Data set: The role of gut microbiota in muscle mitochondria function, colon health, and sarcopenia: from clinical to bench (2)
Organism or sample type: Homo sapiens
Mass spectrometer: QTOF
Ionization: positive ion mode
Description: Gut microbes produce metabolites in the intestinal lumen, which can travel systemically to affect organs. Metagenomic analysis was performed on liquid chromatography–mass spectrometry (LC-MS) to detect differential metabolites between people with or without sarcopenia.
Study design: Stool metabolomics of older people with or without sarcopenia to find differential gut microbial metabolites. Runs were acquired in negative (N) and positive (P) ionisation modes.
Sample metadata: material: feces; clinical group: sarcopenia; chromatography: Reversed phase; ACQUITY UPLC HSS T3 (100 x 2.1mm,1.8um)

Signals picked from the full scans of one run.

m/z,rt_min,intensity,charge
89.060,12.46,5.2e2,-
338.967,12.48,5.0e2,-
104.993,12.50,7.9e2,-
262.981,12.50,4.0e2,-
175.028,12.50,3.9e2,-
259.939,12.50,3.3e2,-
98.962,12.51,3.9e2,-
86.061,12.56,4.4e2,-
100.076,12.56,4.2e2,-
82.998,12.56,3.1e2,-
130.159,12.57,2.9e2,-
177.947,12.57,2.6e2,-
102.969,12.57,3.8e2,-
115.957,12.57,3.0e2,-
157.974,12.60,5.3e2,-
71.953,12.60,3.9e2,-
124.024,12.61,9.5e2,-
187.064,12.63,4.5e2,-
80.948,12.63,3.1e2,-
159.992,12.64,4.4e2,-
107.967,12.66,4.8e2,-
98.962,12.67,3.4e2,-
142.938,12.74,5.1e2,-
74.932,12.78,3.5e2,-
136.922,12.81,1.4e3,-
194.963,12.83,4.7e2,-
124.965,12.84,2.6e2,-
116.437,12.86,5.3e2,-
81.938,12.90,3.3e2,-
87.938,12.91,6.1e2,-
218.974,12.96,3.1e2,-
81.938,12.99,3.7e2,-
90.936,13.02,4.2e2,-
96.962,13.02,3.5e2,-
130.966,13.03,3.0e2,-
164.920,13.04,2.7e2,-
78.023,13.06,3.4e2,-
144.982,13.06,9.7e2,-
146.978,13.07,4.9e2,-
100.957,13.11,3.7e2,-
234.890,13.12,3.4e2,-
104.958,13.14,2.6e2,-
71.930,13.15,3.2e2,-
56.966,13.16,3.2e2,-
78.023,13.20,4.2e2,-
85.943,13.23,3.0e2,-
158.020,13.25,3.0e2,-
131.974,13.26,3.6e2,-
71.930,13.26,2.9e2,-
61.527,13.29,3.8e2,-
234.890,13.30,4.3e2,-
81.938,13.30,3.2e2,-
100.957,13.32,4.3e2,-
86.061,13.33,3.2e2,-
140.951,13.35,5.8e2,-
91.015,13.40,3.5e2,-
116.437,13.40,3.1e2,-
126.999,13.40,4.0e2,-
116.927,13.40,2.8e2,-
130.966,13.41,3.8e2,-
99.925,13.42,3.7e2,-
193.973,13.43,2.6e2,-
194.963,13.45,2.7e2,-
55.935,13.45,2.6e2,-
90.936,13.47,2.4e2,-
118.910,13.48,3.0e2,-
196.951,13.49,3.0e2,-
217.038,13.50,2.9e2,-
91.015,13.51,3.9e2,-
71.930,13.51,3.1e2,-
183.954,13.52,2.8e2,-
338.967,13.53,2.7e2,-
194.963,13.54,2.7e2,-
54.987,13.55,3.0e2,-
245.890,13.55,2.9e2,-
131.974,13.58,3.8e2,-
184.045,13.60,3.0e2,-
371.941,13.60,3.0e2,-
90.949,13.62,2.8e2,-
99.925,13.63,3.2e2,-
233.004,13.67,4.2e2,-
71.930,13.71,2.8e2,-
183.953,13.71,2.7e2,-
118.910,13.72,3.9e2,-
101.008,13.76,3.2e2,-
90.949,13.77,3.0e2,-
118.910,13.81,3.2e2,-
158.019,13.82,3.8e2,-
80.948,13.83,3.2e2,-
74.060,13.83,2.8e2,-
116.928,13.85,3.4e2,-
217.038,13.85,3.5e2,-
100.973,13.88,3.6e2,-
84.996,13.88,2.8e2,-
193.973,13.89,3.3e2,-
127.074,13.90,3.4e2,-
